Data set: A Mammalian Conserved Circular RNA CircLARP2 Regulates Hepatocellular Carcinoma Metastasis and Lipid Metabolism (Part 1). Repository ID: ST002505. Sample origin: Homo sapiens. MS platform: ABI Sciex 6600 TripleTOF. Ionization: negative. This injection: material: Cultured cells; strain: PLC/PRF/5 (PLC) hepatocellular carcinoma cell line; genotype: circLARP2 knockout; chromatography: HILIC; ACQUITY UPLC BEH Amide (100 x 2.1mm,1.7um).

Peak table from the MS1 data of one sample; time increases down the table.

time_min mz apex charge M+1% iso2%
7.75 248.024 1.2e3 - - -
7.76 562.048 5.5e3 - - -
7.76 493.027 3.5e3 - - -
7.76 514.074 3.3e3 - - -
7.76 146.044 2.0e3 - - -
7.76 659.256 1.9e3 - - -
7.76 216.998 1.8e3 - - -
7.76 399.009 1.8e3 - - -
7.76 183.042 1.6e3 - - -
7.77 470.047 8.8e3 - - -
7.77 133.014 7.2e3 1 5 -
7.77 580.060 4.2e3 - - -
7.77 246.968 3.0e3 - - -
7.77 371.032 1.3e3 - - -
7.78 489.055 7.5e3 2 36 -
7.78 272.001 7.3e3 1 11 -
7.78 293.044 2.2e3 - - -
7.78 441.996 1.7e3 - - -
7.78 573.059 1.4e3 - - -
7.78 413.026 1.1e3 - - -
7.78 718.095 1.1e3 - - -
7.80 429.019 6.9e3 1 12 -
7.80 560.078 6.9e3 - - -
7.80 228.957 2.7e3 - - -
7.80 458.090 2.7e3 - - -
7.80 510.093 2.5e3 - - -
7.80 150.980 2.5e3 - - -
7.80 979.124 2.4e3 1 41 -
7.80 294.996 1.4e3 - - -
7.80 940.101 1.3e3 - - -
7.80 532.029 1.3e3 - - -
7.80 358.947 1.3e3 - - -
7.81 338.989 5.4e3 1 9 -
7.81 519.049 4.6e3 - - -
7.81 583.054 3.0e3 - - -
7.81 581.041 2.1e3 - - -
7.81 510.101 2.0e3 - - -
7.81 462.097 2.0e3 - - -
7.81 532.036 1.2e3 - - -
7.81 582.059 1.2e3 - - -
